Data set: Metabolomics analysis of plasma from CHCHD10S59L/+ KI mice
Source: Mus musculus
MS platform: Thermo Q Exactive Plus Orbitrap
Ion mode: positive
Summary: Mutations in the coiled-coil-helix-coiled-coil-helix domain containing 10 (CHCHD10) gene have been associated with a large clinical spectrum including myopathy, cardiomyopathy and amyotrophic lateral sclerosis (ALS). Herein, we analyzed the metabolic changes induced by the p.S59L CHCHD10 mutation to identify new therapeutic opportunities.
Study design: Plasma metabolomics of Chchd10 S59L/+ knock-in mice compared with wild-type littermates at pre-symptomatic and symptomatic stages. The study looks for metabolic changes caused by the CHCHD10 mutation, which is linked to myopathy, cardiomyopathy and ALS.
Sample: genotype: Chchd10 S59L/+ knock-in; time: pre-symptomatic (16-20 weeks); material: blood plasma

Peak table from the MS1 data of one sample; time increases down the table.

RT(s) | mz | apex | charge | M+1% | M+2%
726 | 104.108 | 1.5e6 | - | - | -
726 | 456.782 | 8.2e5 | 2 | 58 | -
726 | 496.341 | 4.6e5 | - | - | -
728 | 474.782 | 1.9e6 | 2 | 60 | -
729 | 61.041 | 6.6e5 | - | - | -
730 | 112.076 | 5.3e5 | - | - | -
730 | 114.092 | 4.9e5 | - | - | -
730 | 305.146 | 3.8e5 | - | - | -
731 | 496.341 | 4.5e5 | - | - | -
732 | 496.341 | 5.4e5 | - | - | -
732 | 72.082 | 4.5e5 | - | - | -
733 | 469.789 | 1.3e6 | 2 | 54 | -
733 | 475.771 | 7.3e5 | 2 | 61 | -
733 | 114.092 | 4.5e5 | - | - | -
734 | 86.061 | 5.3e5 | - | - | -
735 | 184.074 | 4.1e5 | - | - | -
735 | 132.077 | 1.0e6 | - | - | -
735 | 162.113 | 9.1e5 | - | - | -
735 | 144.102 | 6.8e5 | - | - | -
735 | 138.055 | 5.5e5 | - | - | -
735 | 86.061 | 5.4e5 | - | - | -
735 | 114.067 | 4.8e5 | - | - | -
735 | 223.989 | 4.7e5 | - | - | -
735 | 81.046 | 4.4e5 | - | - | -
735 | 204.124 | 3.8e5 | - | - | -
735 | 170.118 | 3.5e5 | - | - | -
735 | 303.885 | 3.4e5 | - | - | -
736 | 464.785 | 4.7e5 | - | - | -
736 | 72.082 | 4.5e5 | - | - | -
736 | 448.784 | 5.9e5 | 2 | 53 | -
736 | 61.041 | 6.2e5 | - | - | -
737 | 112.076 | 5.0e5 | 1 | 9 | -
738 | 489.787 | 5.1e5 | 2 | 62 | -
739 | 112.076 | 5.5e5 | - | - | -
739 | 496.341 | 7.5e5 | 1 | 24 | -
739 | 114.092 | 4.6e5 | - | - | -
741 | 104.108 | 2.4e6 | 1 | 5 | -
741 | 482.779 | 1.5e6 | 2 | 59 | -
741 | 162.113 | 5.4e5 | 1 | 7 | -
741 | 144.102 | 4.8e5 | 1 | 8 | -
741 | 132.077 | 4.4e5 | - | - | -
741 | 138.055 | 3.5e5 | 1 | 11 | -
741 | 461.774 | 4.7e5 | 2 | 55 | -
741 | 441.758 | 1.8e6 | - | - | -
741 | 476.779 | 1.0e6 | 2 | 55 | -
743 | 442.260 | 1.0e6 | 2 | 30 | -
743 | 112.076 | 4.7e5 | 1 | 8 | -
744 | 565.327 | 3.5e5 | 1 | 30 | -
745 | 496.341 | 4.9e5 | 1 | 24 | -
745 | 248.114 | 7.3e5 | 1 | 9 | -
746 | 398.195 | 1.8e6 | 1 | 19 | 3
746 | 130.050 | 8.9e5 | 1 | 6 | -
746 | 408.180 | 6.5e5 | 1 | 21 | -
746 | 288.156 | 3.4e5 | 1 | 12 | -
748 | 162.113 | 5.9e5 | - | - | -
748 | 144.102 | 4.4e5 | 1 | 8 | -
748 | 138.055 | 3.9e5 | 1 | 7 | -
748 | 132.077 | 3.8e5 | - | - | -
748 | 456.777 | 3.5e5 | - | - | -
749 | 455.774 | 2.2e6 | 2 | 54 | -
749 | 440.751 | 4.6e5 | - | - | -
750 | 483.787 | 5.9e5 | 2 | 59 | -
752 | 422.195 | 1.3e6 | 1 | 17 | 4
752 | 496.341 | 3.4e5 | 1 | 22 | -
752 | 86.061 | 4.9e5 | 1 | 6 | -
753 | 114.092 | 4.8e5 | - | - | -
753 | 475.771 | 1.4e6 | 2 | 55 | -
754 | 461.756 | 7.6e5 | - | - | -
754 | 477.784 | 3.4e5 | 2 | 36 | -
755 | 114.092 | 4.3e5 | - | - | -
755 | 462.257 | 4.4e5 | - | - | -
755 | 481.771 | 3.9e5 | 2 | 53 | -
755 | 463.265 | 8.8e5 | 2 | 28 | -
756 | 104.108 | 1.3e6 | 1 | 6 | -
756 | 86.061 | 5.2e5 | - | - | -
757 | 462.764 | 1.7e6 | - | - | -
757 | 489.769 | 1.6e6 | 2 | 61 | -
757 | 476.779 | 1.4e6 | 2 | 54 | -
757 | 144.048 | 4.8e5 | - | - | -
759 | 86.061 | 5.4e5 | - | - | -
760 | 144.048 | 1.3e6 | 1 | 6 | -
760 | 447.758 | 1.2e6 | - | - | -
761 | 86.061 | 5.3e5 | - | - | -
762 | 469.771 | 6.4e5 | 2 | 53 | -
762 | 266.161 | 1.9e6 | 1 | 12 | -
762 | 114.092 | 4.9e5 | - | - | -
762 | 244.166 | 3.6e5 | 1 | 14 | -
763 | 104.108 | 1.3e6 | - | - | -
763 | 72.082 | 4.5e5 | - | - | -
763 | 230.151 | 1.7e6 | 1 | 13 | -
763 | 440.750 | 6.3e5 | - | - | -
766 | 394.164 | 4.0e5 | 1 | 18 | -
766 | 448.260 | 5.7e5 | - | - | -
766 | 112.076 | 5.1e5 | - | - | -
766 | 475.771 | 5.8e5 | - | - | -
768 | 104.108 | 1.3e6 | 1 | 5 | -
770 | 114.092 | 4.2e5 | - | - | -
771 | 428.746 | 1.0e6 | - | - | -
771 | 455.756 | 6.6e5 | 2 | 50 | -
772 | 86.061 | 5.7e5 | - | - | -
772 | 328.153 | 6.0e5 | 1 | 13 | -
772 | 408.180 | 5.1e5 | 1 | 18 | -
774 | 104.108 | 2.4e6 | - | - | -
774 | 244.166 | 6.2e5 | 1 | 15 | -
774 | 114.092 | 4.9e5 | - | - | -
774 | 449.769 | 4.5e5 | - | - | -
775 | 104.108 | 1.3e6 | - | - | -
776 | 490.777 | 3.8e5 | 1 | 25 | -
776 | 384.179 | 3.4e5 | - | - | -
777 | 434.768 | 8.4e5 | 2 | 51 | -
778 | 287.147 | 3.4e5 | - | - | -
779 | 114.092 | 4.5e5 | - | - | -
780 | 441.758 | 5.2e5 | - | - | -
780 | 496.341 | 4.0e5 | - | - | -
781 | 288.156 | 1.2e6 | 1 | 13 | -
782 | 112.076 | 5.3e5 | - | - | -
782 | 60.045 | 5.1e5 | - | - | -
782 | 303.885 | 7.7e5 | - | - | -
782 | 162.113 | 6.0e5 | - | - | -
782 | 119.090 | 4.7e5 | - | - | -
782 | 144.102 | 4.6e5 | - | - | -
782 | 223.989 | 4.3e5 | - | - | -
782 | 138.055 | 4.0e5 | - | - | -
782 | 128.951 | 3.2e5 | - | - | -
783 | 461.756 | 4.4e5 | 2 | 53 | -
784 | 157.170 | 1.1e6 | 1 | 10 | -
784 | 114.092 | 4.3e5 | - | - | -
784 | 455.756 | 4.3e5 | 2 | 53 | -
787 | 427.761 | 4.8e5 | 2 | 50 | -
787 | 114.092 | 4.7e5 | - | - | -
787 | 475.771 | 4.0e5 | - | - | -
788 | 454.748 | 3.2e5 | - | - | -
789 | 95.061 | 8.8e5 | 1 | 7 | -
789 | 86.061 | 5.6e5 | - | - | -
789 | 162.113 | 5.1e5 | - | - | -
789 | 303.885 | 4.0e5 | - | - | -
789 | 138.055 | 3.3e5 | - | - | -
790 | 461.756 | 4.1e5 | - | - | -
791 | 382.164 | 3.7e5 | 1 | 18 | -
791 | 112.076 | 5.0e5 | - | - | -
792 | 400.211 | 8.4e5 | 1 | 20 | -
793 | 130.050 | 5.0e5 | 1 | 8 | -
793 | 420.753 | 1.5e6 | 2 | 51 | -
793 | 244.166 | 6.2e5 | - | - | -
793 | 130.050 | 4.5e5 | - | - | -
794 | 113.108 | 3.5e5 | - | - | -
794 | 355.013 | 5.4e5 | 1 | 12 | 51
799 | 112.076 | 5.3e5 | - | - | -
800 | 427.743 | 8.4e5 | 2 | 50 | -
801 | 455.756 | 4.3e5 | 2 | 50 | -
802 | 86.061 | 5.1e5 | - | - | -
803 | 462.257 | 4.7e5 | - | - | -
803 | 93.045 | 3.5e5 | - | - | -
803 | 104.108 | 1.2e6 | 1 | 6 | -
804 | 413.745 | 1.3e6 | 2 | 47 | -
804 | 461.756 | 8.7e5 | - | - | -
804 | 74.061 | 4.7e5 | - | - | -
804 | 61.041 | 6.4e5 | - | - | -
805 | 72.082 | 6.4e5 | 1 | 4 | -
805 | 157.074 | 5.4e5 | - | - | -
805 | 93.045 | 4.0e5 | - | - | -
805 | 384.179 | 3.4e5 | 1 | 17 | -
805 | 74.061 | 5.2e5 | - | - | -
805 | 95.061 | 4.5e5 | - | - | -
805 | 178.059 | 4.1e5 | - | - | -
806 | 234.055 | 3.2e5 | - | - | -
806 | 240.030 | 4.5e5 | - | - | -
807 | 112.077 | 4.3e5 | - | - | -
807 | 83.061 | 1.1e6 | - | - | -
807 | 448.748 | 3.9e5 | - | - | -
810 | 61.041 | 6.3e5 | - | - | -
811 | 74.061 | 5.4e5 | - | - | -
811 | 84.960 | 5.6e5 | - | - | -
812 | 112.076 | 4.8e5 | - | - | -
812 | 114.092 | 4.9e5 | - | - | -
812 | 102.092 | 3.5e5 | - | - | -
813 | 372.143 | 6.5e5 | 1 | 15 | -
813 | 130.098 | 8.9e5 | 1 | 8 | -
813 | 253.097 | 5.1e5 | 1 | 7 | -
814 | 158.093 | 1.6e6 | 1 | 7 | -
814 | 176.117 | 1.2e6 | 1 | 8 | -
814 | 292.199 | 5.6e5 | - | - | -
814 | 70.066 | 8.8e5 | - | - | -
815 | 120.102 | 3.3e5 | - | - | -
815 | 112.076 | 5.1e5 | - | - | -
815 | 523.131 | 3.6e5 | 1 | 22 | -
817 | 70.066 | 5.0e5 | - | - | -
818 | 350.022 | 8.5e5 | 1 | 16 | 45
819 | 104.108 | 1.1e6 | - | - | -
821 | 114.092 | 4.9e5 | - | - | -
824 | 104.108 | 7.7e5 | 1 | 5 | -
825 | 143.997 | 4.0e5 | - | - | -
825 | 102.092 | 3.4e5 | - | - | -
827 | 143.997 | 4.7e5 | - | - | -
830 | 102.092 | 3.3e5 | 1 | 9 | -
832 | 138.103 | 5.9e5 | 1 | 9 | -
832 | 112.076 | 5.1e5 | - | - | -
833 | 143.997 | 4.4e5 | - | - | -
834 | 356.148 | 1.4e6 | 1 | 15 | -
835 | 104.108 | 2.2e6 | 1 | 7 | -
835 | 223.989 | 4.7e5 | - | - | -
835 | 162.113 | 4.0e5 | - | - | -
835 | 144.102 | 3.4e5 | 1 | 13 | -
835 | 303.885 | 8.1e5 | - | - | -
838 | 60.045 | 4.7e5 | - | - | -
838 | 114.092 | 4.6e5 | - | - | -
839 | 132.066 | 1.5e6 | - | - | -
839 | 102.055 | 6.5e5 | - | - | -
839 | 74.061 | 5.5e5 | - | - | -
839 | 114.092 | 5.3e5 | - | - | -
839 | 224.129 | 1.5e6 | - | - | -
839 | 623.138 | 9.8e5 | 1 | 24 | -
840 | 247.093 | 9.8e5 | 1 | 10 | -
840 | 276.156 | 5.8e5 | 1 | 13 | -
840 | 119.090 | 4.4e5 | - | - | -
840 | 120.102 | 3.5e5 | - | - | -
840 | 302.020 | 1.3e6 | 1 | 11 | -
840 | 147.113 | 1.1e6 | - | - | -
840 | 638.102 | 7.0e5 | 1 | 29 | -
840 | 60.045 | 4.9e5 | - | - | -
840 | 344.015 | 6.2e5 | - | - | -
840 | 104.108 | 1.3e6 | - | - | -
840 | 61.041 | 6.5e5 | - | - | -
840 | 114.056 | 5.8e5 | 1 | 10 | -
840 | 371.076 | 3.4e5 | - | - | -
840 | 303.884 | 3.2e5 | - | - | -
841 | 86.061 | 6.6e5 | - | - | -
842 | 110.072 | 4.9e5 | - | - | -
842 | 61.041 | 6.4e5 | - | - | -
843 | 189.135 | 7.6e5 | 1 | 9 | -
843 | 74.061 | 5.2e5 | - | - | -
844 | 61.041 | 6.6e5 | - | - | -
846 | 74.097 | 8.3e5 | - | - | -
846 | 143.997 | 7.2e5 | - | - | -
846 | 102.056 | 4.9e5 | - | - | -
850 | 104.108 | 1.3e6 | 1 | 5 | -
850 | 132.066 | 7.9e5 | - | - | -
851 | 102.056 | 5.7e5 | - | - | -
852 | 132.066 | 1.0e6 | - | - | -
853 | 72.082 | 4.1e5 | - | - | -
853 | 143.997 | 7.1e5 | - | - | -
853 | 70.066 | 5.3e5 | - | - | -
853 | 420.717 | 4.7e5 | 2 | 55 | -
853 | 102.056 | 6.1e5 | - | - | -
855 | 104.108 | 1.6e6 | 1 | 5 | -
855 | 303.885 | 3.8e5 | - | - | -
855 | 332.040 | 4.0e5 | - | - | -
856 | 291.013 | 2.4e6 | 1 | 9 | 39
856 | 102.056 | 6.3e5 | - | - | -
856 | 274.141 | 5.7e5 | - | - | -
856 | 61.041 | 6.3e5 | - | - | -
856 | 104.108 | 8.4e5 | - | - | -
857 | 70.066 | 1.6e6 | - | - | -
857 | 115.087 | 1.4e6 | 1 | 7 | -
857 | 332.146 | 7.0e5 | - | - | -
857 | 74.061 | 5.3e5 | - | - | -
857 | 132.066 | 9.5e5 | - | - | -
857 | 143.997 | 7.0e5 | - | - | -
857 | 342.132 | 5.1e5 | - | - | -
858 | 102.056 | 7.5e5 | 1 | 6 | -
859 | 189.135 | 3.9e5 | - | - | -
859 | 86.061 | 6.7e5 | - | - | -
859 | 72.082 | 4.8e5 | - | - | -
860 | 572.811 | 5.4e5 | 2 | 68 | -
861 | 104.108 | 9.2e5 | - | - | -
861 | 143.997 | 8.0e5 | 1 | 5 | -
861 | 132.066 | 1.2e6 | - | - | -
862 | 83.061 | 1.1e6 | - | - | -
864 | 74.097 | 8.1e5 | - | - | -
864 | 74.061 | 5.8e5 | - | - | -
867 | 151.116 | 3.3e5 | - | - | -
868 | 132.066 | 1.7e6 | - | - | -
868 | 74.097 | 7.4e5 | - | - | -
868 | 112.076 | 5.1e5 | - | - | -
869 | 102.056 | 8.9e5 | - | - | -
869 | 392.703 | 3.3e5 | 2 | 49 | -
870 | 143.997 | 8.4e5 | - | - | -
870 | 263.088 | 5.6e5 | - | - | -
870 | 132.066 | 1.9e6 | - | - | -
870 | 74.097 | 7.7e5 | - | - | -
870 | 86.061 | 6.5e5 | 1 | 11 | -
870 | 88.040 | 3.5e5 | - | - | -
871 | 240.100 | 1.4e6 | - | - | -
871 | 70.066 | 4.6e5 | - | - | -
871 | 102.092 | 4.0e5 | - | - | -
871 | 61.041 | 7.0e5 | - | - | -
871 | 83.061 | 9.5e5 | - | - | -
871 | 132.066 | 2.0e6 | - | - | -
872 | 136.112 | 4.4e5 | - | - | -
872 | 60.045 | 4.3e5 | - | - | -
872 | 88.040 | 3.7e5 | - | - | -
872 | 203.140 | 4.9e5 | - | - | -
872 | 102.055 | 8.7e5 | - | - | -
874 | 132.066 | 1.9e6 | - | - | -
874 | 205.083 | 5.7e5 | - | - | -
875 | 83.061 | 9.4e5 | - | - | -
876 | 316.084 | 1.2e6 | - | - | -
876 | 295.151 | 1.5e6 | 1 | 14 | -
876 | 112.076 | 5.7e5 | - | - | -
877 | 231.066 | 4.4e5 | - | - | -
877 | 477.152 | 8.8e5 | - | - | -
877 | 439.205 | 8.3e5 | 1 | 19 | -
877 | 558.796 | 1.2e6 | 2 | 51 | -
878 | 156.077 | 5.4e5 | - | - | -
878 | 492.116 | 5.5e5 | 1 | 19 | -
878 | 148.110 | 3.6e5 | - | - | -
878 | 129.103 | 6.9e5 | - | - | -
878 | 350.157 | 6.1e5 | 1 | 18 | -
878 | 769.245 | 4.3e5 | 1 | 47 | -
879 | 331.055 | 2.5e6 | - | - | -
879 | 60.045 | 4.2e5 | - | - | -
879 | 149.024 | 3.9e5 | - | - | -
879 | 132.066 | 2.2e6 | - | - | -
879 | 102.055 | 1.1e6 | - | - | -
879 | 88.040 | 4.3e5 | - | - | -
880 | 74.097 | 7.4e5 | - | - | -
880 | 61.041 | 6.9e5 | - | - | -
880 | 104.071 | 3.3e5 | - | - | -
880 | 256.095 | 7.1e5 | - | - | -
880 | 158.154 | 5.4e5 | - | - | -
880 | 72.082 | 3.9e5 | - | - | -
880 | 151.116 | 3.4e5 | - | - | -
881 | 236.096 | 2.0e6 | - | - | -
881 | 102.055 | 1.1e6 | 1 | 5 | -
881 | 60.045 | 4.0e5 | - | - | -
881 | 88.040 | 4.1e5 | - | - | -
882 | 133.098 | 6.1e5 | - | - | -
882 | 134.045 | 3.7e5 | - | - | -
883 | 72.082 | 4.0e5 | - | - | -
883 | 70.066 | 4.5e5 | - | - | -
883 | 120.102 | 3.4e5 | - | - | -
883 | 86.061 | 7.5e5 | - | - | -
884 | 102.055 | 1.1e6 | - | - | -
884 | 190.091 | 4.7e5 | - | - | -
884 | 61.041 | 7.0e5 | - | - | -
884 | 60.045 | 4.3e5 | - | - | -
885 | 316.729 | 5.5e5 | - | - | -
885 | 84.082 | 4.4e5 | - | - | -
886 | 217.082 | 6.2e5 | - | - | -
886 | 60.045 | 6.0e5 | - | - | -
886 | 88.040 | 4.3e5 | - | - | -
886 | 623.138 | 2.4e6 | - | - | -
886 | 237.097 | 3.6e5 | - | - | -
887 | 247.093 | 1.4e6 | 1 | 11 | -
887 | 661.085 | 9.4e5 | - | - | -
887 | 185.024 | 7.5e5 | - | - | -
887 | 112.979 | 6.2e5 | - | - | -
887 | 293.229 | 4.2e5 | - | - | -
887 | 74.061 | 6.4e5 | - | - | -
887 | 147.085 | 3.6e5 | - | - | -
887 | 61.041 | 6.8e5 | - | - | -
888 | 88.040 | 4.1e5 | - | - | -
888 | 104.108 | 7.5e5 | - | - | -
888 | 292.966 | 4.9e5 | - | - | -
888 | 676.050 | 4.2e5 | - | - | -
888 | 372.072 | 3.2e5 | - | - | -
889 | 102.055 | 1.2e6 | - | - | -
889 | 638.102 | 6.3e5 | - | - | -
889 | 296.106 | 4.9e5 | - | - | -
889 | 143.997 | 1.4e6 | - | - | -
890 | 624.141 | 6.1e5 | 1 | 28 | -
890 | 131.082 | 5.8e5 | - | - | -
890 | 70.066 | 4.5e5 | - | - | -
890 | 208.040 | 1.1e6 | - | - | -
890 | 114.055 | 8.0e5 | 1 | 11 | -
890 | 88.040 | 4.4e5 | - | - | -
890 | 86.061 | 7.5e5 | - | - | -
890 | 61.041 | 7.4e5 | - | - | -
890 | 371.076 | 4.3e5 | - | - | -
890 | 349.057 | 3.4e5 | - | - | -
891 | 60.045 | 5.6e5 | - | - | -
891 | 83.061 | 1.1e6 | 1 | 7 | -
892 | 369.241 | 4.6e5 | 2 | 44 | -
892 | 151.097 | 3.8e5 | - | - | -
892 | 61.041 | 6.6e5 | - | - | -
892 | 74.061 | 6.2e5 | - | - | -
892 | 125.091 | 5.6e5 | - | - | -
893 | 171.096 | 2.4e6 | - | - | -
894 | 109.077 | 8.5e5 | - | - | -
894 | 293.232 | 3.5e5 | - | - | -
894 | 102.055 | 9.3e5 | - | - | -
895 | 61.041 | 7.1e5 | - | - | -
895 | 112.076 | 5.2e5 | - | - | -
895 | 171.090 | 4.0e5 | - | - | -
895 | 88.040 | 3.3e5 | - | - | -
896 | 70.066 | 4.2e5 | - | - | -
896 | 60.045 | 4.5e5 | - | - | -
897 | 83.061 | 9.4e5 | - | - | -
897 | 138.103 | 3.7e5 | - | - | -
897 | 151.116 | 3.3e5 | - | - | -
897 | 310.170 | 3.8e5 | - | - | -
898 | 74.097 | 7.5e5 | - | - | -
898 | 102.055 | 7.3e5 | 1 | 7 | -
898 | 100.076 | 4.0e5 | - | - | -
898 | 61.041 | 6.8e5 | - | - | -
899 | 132.066 | 1.4e6 | - | - | -
899 | 70.066 | 4.2e5 | - | - | -
899 | 151.097 | 3.4e5 | - | - | -
899 | 309.166 | 2.2e6 | - | - | -
900 | 72.082 | 3.9e5 | - | - | -
